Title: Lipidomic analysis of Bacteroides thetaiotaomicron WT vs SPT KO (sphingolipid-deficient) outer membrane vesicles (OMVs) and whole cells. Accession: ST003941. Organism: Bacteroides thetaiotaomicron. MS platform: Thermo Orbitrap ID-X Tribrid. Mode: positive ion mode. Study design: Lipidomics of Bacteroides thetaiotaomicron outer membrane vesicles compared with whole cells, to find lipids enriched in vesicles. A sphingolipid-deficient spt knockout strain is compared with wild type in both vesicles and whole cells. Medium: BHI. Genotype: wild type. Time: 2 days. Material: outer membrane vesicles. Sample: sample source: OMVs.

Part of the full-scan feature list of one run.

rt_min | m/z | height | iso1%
0.56 | 241.116 | 6.2e4 | -
0.56 | 463.186 | 5.9e4 | -
0.56 | 296.158 | 5.6e4 | -
0.56 | 520.846 | 5.4e4 | -
0.56 | 453.719 | 5.3e4 | -
0.56 | 261.145 | 2.4e5 | 7
0.56 | 324.988 | 2.2e5 | -
0.56 | 404.929 | 1.7e5 | -
0.56 | 508.961 | 1.5e5 | -
0.56 | 377.143 | 1.4e5 | -
0.56 | 566.919 | 1.2e5 | -
0.56 | 462.888 | 1.0e5 | -
0.56 | 486.979 | 9.7e4 | -
0.56 | 237.085 | 8.3e4 | -
0.56 | 303.006 | 7.9e4 | -
0.56 | 283.126 | 7.6e4 | -
0.56 | 274.091 | 6.9e4 | -
0.56 | 355.161 | 6.6e4 | -
0.56 | 624.878 | 6.1e4 | -
0.56 | 464.884 | 6.1e4 | -
0.56 | 233.090 | 5.5e4 | -
0.56 | 522.843 | 5.4e4 | -
0.56 | 406.926 | 4.8e4 | -
0.57 | 400.219 | 2.9e5 | 16
0.57 | 314.111 | 2.1e5 | -
0.57 | 269.161 | 2.0e5 | -
0.57 | 267.077 | 1.8e5 | -
0.57 | 249.085 | 1.6e5 | 13
0.57 | 242.938 | 9.6e4 | -
0.57 | 417.192 | 6.3e4 | -
0.57 | 399.125 | 5.5e4 | -
0.58 | 422.201 | 2.9e5 | 17
0.58 | 435.235 | 2.3e5 | 26
0.58 | 701.287 | 1.8e5 | 34
0.58 | 679.305 | 1.6e5 | 30
0.58 | 430.172 | 1.4e5 | -
0.58 | 245.095 | 1.2e5 | -
0.58 | 478.191 | 7.1e4 | -
0.58 | 438.198 | 6.5e4 | -
0.58 | 723.269 | 6.3e4 | 36
